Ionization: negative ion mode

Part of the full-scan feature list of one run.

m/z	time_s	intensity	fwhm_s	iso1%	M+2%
508.732	2021	3.9e3	10	-	-
1029.398	2021	3.9e3	13	68	-
1147.419	2021	2.3e3	13	53	-
1012.469	2021	2.1e3	10	-	-
237.370	2021	1.3e3	10	-	-
530.899	2021	1.2e3	58	-	-
923.204	2023	1.9e3	18	-	-
1050.299	2023	1.5e3	51	-	-
949.357	2023	1.4e3	13	-	-
1178.436	2023	1.1e3	25	-	-
717.310	2025	6.7e3	15	-	-
1112.512	2025	5.8e3	13	57	-
224.763	2025	1.2e3	71	-	-
905.239	2027	2.2e3	12	-	-
1229.809	2027	1.5e3	13	-	-
536.205	2027	1.3e3	12	-	-
739.285	2027	1.1e3	16	-	-
174.052	2030	1.6e3	74	-	-
222.765	2030	1.6e3	84	-	-
353.088	2030	1.0e3	19	-	-
732.315	2032	4.3e3	19	68	-
1373.631	2032	3.6e3	10	60	-
655.283	2032	1.7e3	10	-	-
507.283	2032	1.4e3	10	-	-
1289.610	2035	1.7e3	12	57	-
316.947	2035	1.4e3	37	-	-
891.296	2035	1.3e3	12	-	-
811.233	2035	1.3e3	10	-	-
304.113	2037	2.3e3	102	-	-
947.451	2037	1.7e3	17	66	-
322.123	2037	1.3e3	99	-	-
839.264	2040	1.4e4	12	40	12
1042.647	2040	2.5e3	55	-	-
851.359	2040	2.2e3	10	-	-
350.099	2040	1.4e3	60	-	-
945.323	2040	1.3e3	17	-	-
1091.554	2040	1.0e3	12	-	-
801.299	2042	2.2e3	14	-	-
248.961	2042	1.4e3	95	-	-
658.043	2042	1.3e3	93	-	-
721.274	2045	3.4e3	16	-	-
174.956	2045	2.1e3	100	-	-
416.908	2045	1.7e3	37	-	-
1151.224	2047	8.7e3	13	55	74
1021.223	2047	4.7e3	9	42	-
750.296	2047	3.2e3	11	95	-
1011.178	2047	2.1e3	16	-	-
1137.935	2047	2.0e3	11	-	-
707.189	2047	1.1e3	9	-	-
465.628	2049	1.4e4	16	43	-
999.241	2049	1.4e4	11	48	-
967.230	2049	9.0e3	16	61	45
1341.590	2049	7.1e3	13	70	-
310.422	2049	6.8e3	16	45	-
1455.596	2049	6.0e3	9	66	-
590.055	2049	4.3e3	313	-	-
1015.208	2049	3.8e3	16	43	-
1137.432	2049	3.3e3	11	-	-
1419.632	2049	3.3e3	9	-	-
803.283	2049	3.0e3	11	-	-
962.500	2049	1.5e3	50	-	-
931.754	2049	1.1e3	9	-	-
727.384	2051	6.2e3	362	38	-
707.258	2051	3.2e3	13	-	-
1243.598	2051	2.3e3	13	100	-
1255.561	2051	1.9e3	9	-	-
1099.685	2053	3.3e3	229	-	-
1421.651	2053	3.2e3	20	56	-
710.319	2053	3.2e3	18	71	-
276.921	2053	1.7e3	48	-	-
834.364	2053	1.5e3	54	-	-
1137.661	2053	1.3e3	55	-	-
593.055	2053	1.0e3	21	-	-
207.060	2056	6.2e3	202	-	-
687.316	2056	4.8e3	18	62	-
767.315	2056	4.6e3	14	70	-
820.304	2056	3.7e3	9	72	-
649.368	2056	2.5e3	183	-	-
728.274	2056	2.1e3	58	54	-
465.270	2056	1.8e3	18	-	-
728.306	2056	1.6e3	19	-	-
366.662	2056	1.6e3	12	-	-
1459.623	2058	1.1e4	14	63	22
1375.635	2058	7.9e3	16	75	33
752.309	2058	5.2e3	14	85	-
806.298	2058	3.6e3	12	-	-
1094.543	2058	2.6e3	14	-	-
424.921	2058	1.2e3	19	-	-
889.242	2060	5.5e3	14	47	-
768.318	2060	1.5e3	25	-	-
406.061	2060	1.2e3	95	-	-
943.317	2063	6.4e3	314	-	-
1258.581	2063	5.8e3	17	-	-
287.953	2063	1.8e3	60	-	-
688.273	2063	1.4e3	10	-	-
1279.562	2065	1.4e3	10	-	-
1240.599	2067	5.9e3	12	69	-
523.240	2067	3.3e3	12	-	-
592.052	2067	2.9e3	323	-	-
1095.525	2067	2.7e3	10	-	-
1158.535	2067	2.5e3	10	-	-
478.061	2070	2.6e3	322	-	-
683.219	2070	1.9e3	10	-	-
1050.296	2070	1.5e3	22	-	-
422.925	2070	1.2e3	50	-	-
591.058	2070	1.1e3	19	-	-
723.289	2072	2.8e3	26	-	-
222.956	2075	3.7e3	354	-	-
667.225	2077	1.3e4	14	24	-
1348.628	2079	4.5e3	28	-	-
1462.638	2079	4.4e3	17	-	-
1447.576	2079	3.4e3	11	-	-
1449.590	2079	2.3e3	16	-	-
694.305	2082	1.3e4	13	50	-
1379.582	2082	1.0e4	10	73	80
1391.118	2082	9.8e3	10	-	-
712.293	2082	8.3e3	13	65	-
671.303	2082	7.8e3	8	45	-
358.655	2082	7.6e3	11	-	-
929.867	2082	5.7e3	12	66	-
838.283	2082	5.2e3	11	-	-
358.906	2082	5.0e3	11	-	-
785.295	2082	4.5e3	13	129	-
917.235	2082	3.3e3	18	-	-
1423.538	2082	2.6e3	11	-	-
221.963	2082	2.3e3	230	-	-
329.699	2082	1.8e3	312	-	-
1425.541	2084	4.4e3	17	81	54
944.319	2084	3.7e3	141	-	-
1041.643	2084	3.4e3	189	-	-
1433.549	2086	8.6e3	14	77	54
1431.542	2086	7.4e3	12	38	-
1325.558	2086	6.9e3	10	-	-
1247.543	2086	5.1e3	8	-	-
807.298	2086	2.1e3	28	-	-
836.360	2086	1.8e3	60	-	-
1327.573	2088	4.9e3	18	62	-
1383.604	2088	4.4e3	23	51	-
1413.612	2088	3.8e3	14	-	-
1249.563	2092	4.5e3	10	-	-
806.799	2092	3.7e3	28	-	-
474.652	2092	2.8e3	10	-	-
479.250	2092	2.5e3	10	-	-
735.089	2092	2.4e3	15	-	-
606.794	2092	1.8e3	12	-	-
353.088	2094	6.7e3	17	-	-
583.107	2094	4.6e3	17	-	-
1017.289	2094	3.5e3	10	-	-
257.561	2094	2.7e3	10	-	-
887.228	2094	1.4e3	18	-	-
652.295	2096	3.6e3	11	64	-
537.102	2096	2.9e3	13	-	-
971.284	2096	2.3e3	8	-	-
359.410	2098	1.4e3	16	-	-
1321.649	2098	1.4e3	74	-	-
713.803	2100	1.5e3	16	-	-
962.503	2100	1.3e3	14	-	-
697.214	2103	5.0e3	367	-	-
835.358	2103	2.7e3	114	-	-
1051.292	2103	2.1e3	73	-	-
746.196	2103	1.5e3	10	-	-
222.765	2103	1.2e3	22	-	-
528.902	2103	1.1e3	68	-	-
465.271	2105	2.0e3	45	-	-
659.286	2105	1.6e3	10	-	-
869.238	2105	1.5e3	10	-	-
287.953	2105	1.3e3	105	-	-
661.309	2107	9.2e3	15	31	-
615.304	2107	3.0e3	13	-	-
729.295	2107	1.7e3	10	-	-
314.950	2107	1.4e3	74	-	-
878.338	2107	1.1e3	103	-	-
1389.625	2110	1.0e4	15	74	-
1210.592	2110	3.8e3	13	-	-
751.304	2110	2.8e3	10	-	-
611.149	2110	2.2e3	10	-	-
221.067	2110	1.7e3	18	-	-
418.905	2110	1.2e3	99	-	-
923.279	2110	1.0e3	20	-	-
717.310	2113	1.5e4	13	66	-
965.298	2113	6.7e3	15	45	-
455.193	2113	3.5e3	15	26	-
523.181	2113	3.1e3	20	-	-
395.112	2113	2.6e3	114	-	-
501.199	2113	2.4e3	22	-	-
464.908	2113	2.3e3	105	-	-
1258.586	2113	2.0e3	15	-	-
180.973	2113	1.5e3	37	-	-
426.135	2113	1.4e3	92	-	-
804.795	2113	1.2e3	13	-	-
1112.511	2115	4.3e3	15	68	-
446.277	2115	3.5e3	10	-	-
675.164	2115	2.6e3	15	26	60
975.280	2115	2.4e3	13	-	-
453.648	2115	1.4e3	10	-	-
411.203	2115	1.3e3	15	-	-
1327.593	2115	1.0e3	18	-	-
551.273	2118	2.8e3	15	-	-
384.080	2118	1.2e3	99	-	-
109.481	2118	1.2e3	97	-	-
530.899	2118	1.1e3	99	-	-
1261.612	2118	1.0e3	15	-	-
919.255	2120	1.4e4	15	47	-
923.227	2120	8.5e3	15	47	-
450.624	2120	6.0e3	15	42	-
937.222	2120	4.6e3	15	37	53
969.233	2120	4.3e3	15	47	-
1121.217	2120	3.5e3	15	64	70
300.419	2120	2.7e3	15	43	-
991.214	2120	1.4e3	10	-	-
1094.548	2120	1.4e3	15	-	-
985.198	2120	1.2e3	10	-	-
671.293	2123	2.5e3	15	-	-
947.287	2123	2.4e3	13	-	-
669.242	2125	3.9e3	18	40	-
380.129	2125	3.2e3	115	-	-
1074.519	2125	2.1e3	15	-	-
1001.462	2130	2.4e3	10	-	-
1042.647	2130	1.9e3	77	-	-
947.453	2130	1.2e3	10	-	-
422.925	2130	1.2e3	99	-	-
691.263	2130	1.1e3	25	-	-
1320.658	2130	1.1e3	15	-	-
499.183	2130	9.9e2	13	-	-
723.290	2133	3.3e3	15	41	-
1050.298	2133	1.2e3	71	-	-
823.232	2135	6.3e3	13	45	-
1224.610	2135	4.2e3	15	69	23
1223.576	2135	1.7e3	10	-	-
907.210	2135	1.1e3	12	-	-
1035.469	2138	9.3e3	15	52	17
965.297	2138	9.1e3	15	47	16
1091.206	2138	1.0e3	10	-	-
444.091	2140	2.3e3	117	-	-
1108.560	2140	1.5e3	12	-	-
248.961	2140	1.3e3	101	-	-
1321.661	2140	1.2e3	45	-	-
1093.512	2143	5.8e3	12	56	-
951.484	2143	1.9e3	12	-	-
1005.225	2143	1.3e3	12	-	-
719.196	2143	1.3e3	107	-	-
989.259	2145	7.7e3	15	43	16
943.253	2145	6.6e3	12	44	-
460.637	2145	6.4e3	15	44	-
307.094	2145	3.5e3	12	-	-
1206.562	2145	3.3e3	10	42	-
753.301	2145	2.4e3	20	-	-
1011.340	2145	1.7e3	10	-	-
406.061	2145	1.2e3	50	-	-
1365.536	2145	1.1e3	15	-	-
962.502	2145	1.1e3	48	-	-
1049.522	2147	3.6e3	23	57	20
695.279	2147	1.6e3	15	-	-
276.921	2147	1.4e3	28	-	-
316.948	2147	1.4e3	105	-	-
652.296	2147	1.3e3	13	-	-
1163.515	2150	2.3e3	25	-	-
349.106	2153	5.7e3	116	-	-
925.228	2153	3.1e3	15	43	-
1031.208	2153	1.1e3	11	-	-
783.238	2155	1.6e3	13	-	-
460.914	2158	3.1e3	109	-	-
438.932	2158	2.7e3	109	-	-
615.303	2158	1.6e3	13	-	-
676.166	2158	1.2e3	23	-	-
322.123	2158	1.2e3	99	-	-
1363.524	2161	1.1e4	20	57	-
1363.189	2161	1.0e4	18	82	28
1363.857	2161	9.7e3	18	40	-
1202.526	2161	3.7e3	15	66	-
661.309	2161	3.3e3	15	27	-
775.284	2161	1.4e3	13	-	-
1124.509	2161	1.1e3	10	-	-
1437.519	2163	4.3e3	12	-	-
348.920	2163	3.9e3	113	-	-
1174.532	2163	2.5e3	12	-	-
1385.855	2163	1.8e3	15	139	-
546.049	2163	1.3e3	94	-	-
1074.516	2165	6.6e3	12	60	-
1437.188	2165	5.2e3	12	66	-
1436.852	2165	4.8e3	12	82	-
675.163	2165	3.1e3	25	-	-
677.160	2165	1.9e3	23	-	-
1401.866	2165	1.8e3	18	-	-
501.198	2165	1.6e3	18	-	-
866.304	2165	1.2e3	47	-	-
221.067	2165	1.1e3	20	-	-
523.181	2168	4.4e3	23	25	-
1378.860	2168	2.2e3	15	143	-
804.303	2168	1.4e3	25	-	-
1365.521	2168	1.4e3	12	-	-
491.170	2168	1.1e3	10	-	-
658.043	2168	1.0e3	109	-	-
455.193	2170	1.1e4	20	23	-
411.203	2170	8.2e3	25	21	-
1209.559	2170	3.5e3	13	52	-
1255.564	2170	3.0e3	13	63	-
693.280	2170	1.5e3	37	-	-
591.169	2170	1.3e3	25	-	-
697.145	2170	1.0e3	25	-	-
585.151	2170	1.0e3	23	-	-
356.934	2173	2.5e3	112	-	-
1212.577	2173	1.7e3	33	-	-
521.168	2173	1.6e3	15	-	-
1049.522	2176	3.5e3	21	58	-
1163.515	2176	3.4e3	13	59	-
571.270	2176	1.8e3	13	-	-
1166.506	2176	1.5e3	18	-	-
548.774	2176	1.4e3	10	-	-
491.215	2176	1.4e3	10	-	-
710.264	2176	1.3e3	93	-	-
795.372	2176	1.3e3	74	-	-
946.506	2176	1.1e3	10	-	-
1166.570	2178	1.4e4	22	65	25
931.255	2178	1.2e4	16	47	16
1165.531	2178	7.0e3	16	-	-
1144.522	2178	6.4e3	16	56	-
1051.538	2178	4.8e3	18	57	19
547.183	2178	3.0e3	33	-	-
1271.506	2178	2.9e3	16	59	-
1079.543	2178	1.8e3	16	-	-
1269.495	2178	1.6e3	10	-	-
1087.515	2178	1.6e3	16	-	-
286.950	2181	1.3e4	122	-	-
288.947	2181	8.1e3	120	-	-
264.968	2181	5.8e3	122	-	-
766.310	2181	5.0e3	13	93	-
570.070	2181	4.7e3	321	27	-
686.310	2181	4.2e3	10	71	-
440.929	2181	3.6e3	227	-	-
354.937	2181	3.6e3	113	-	-
1088.532	2181	3.3e3	16	58	29
819.298	2181	3.1e3	8	67	-
1374.637	2181	3.1e3	10	47	-
907.293	2181	2.4e3	16	-	-
465.271	2181	1.3e3	10	-	-
573.350	2181	9.8e2	21	-	-
659.287	2183	9.3e3	13	63	-
967.315	2183	9.3e3	13	49	15
1227.571	2183	5.4e3	13	63	-
740.331	2183	1.8e3	11	60	-
707.296	2186	6.1e3	19	36	-
753.228	2186	3.5e3	17	38	-
666.294	2186	3.4e3	11	68	-
723.291	2186	3.2e3	21	-	-
242.944	2186	2.4e3	113	-	-
304.113	2186	2.1e3	105	-	-
350.099	2186	1.5e3	107	-	-
222.765	2186	1.5e3	86	-	-
180.973	2186	1.5e3	74	-	-
290.944	2186	1.4e3	107	-	-
1215.605	2189	4.5e3	15	40	-
1262.618	2189	2.4e3	15	-	-
833.458	2189	1.9e3	11	56	-
174.052	2189	1.6e3	105	-	-
224.763	2189	1.0e3	99	-	-
394.108	2192	1.3e4	329	-	-
462.911	2192	4.2e3	221	-	-
1328.582	2194	1.4e3	13	-	-
448.117	2194	1.1e3	103	-	-
959.213	2197	4.6e3	14	41	-
422.611	2197	2.9e3	14	-	-
1308.596	2197	1.7e3	10	-	-
913.206	2197	1.4e3	8	-	-
785.198	2197	1.3e3	8	-	-
1065.184	2197	1.3e3	10	-	-
661.385	2197	1.2e3	86	-	-
1213.590	2199	1.1e4	16	-	-
655.284	2199	5.4e3	9	-	-
219.966	2199	2.6e3	123	-	-
1320.664	2199	1.8e3	30	106	-
572.852	2200	1.7e3	16	-	-
1274.480	2202	7.9e3	10	76	-
1280.501	2202	6.0e3	10	-	-
625.256	2202	4.6e3	8	-	-
1118.544	2202	4.2e3	14	-	-
1093.524	2204	8.7e3	8	64	-
1098.510	2204	7.9e3	11	56	-
381.514	2204	7.6e3	10	43	-
1138.456	2204	7.4e3	6	67	-
1128.498	2204	7.1e3	8	-	-
1175.454	2204	5.5e3	10	-	-
1076.644	2204	4.2e3	13	-	-
1129.483	2204	3.8e3	8	-	-
1106.549	2204	3.7e3	10	-	-
1076.393	2204	3.6e3	14	-	-
1077.666	2204	2.6e3	5	-	-
1076.338	2204	2.4e3	10	-	-
1076.771	2204	1.4e3	10	-	-
1325.569	2205	9.7e3	9	66	59
1176.462	2205	9.4e3	11	76	58
1214.595	2205	6.7e3	34	-	-
1188.548	2205	5.9e3	8	-	-
269.137	2205	5.2e3	8	-	-
865.301	2205	3.8e3	102	-	-
1076.202	2205	2.3e3	16	-	-
991.316	2207	5.2e3	13	-	-
1077.696	2207	2.5e3	8	-	-
433.115	2210	1.4e4	19	-	-
653.086	2210	5.3e3	14	-	-
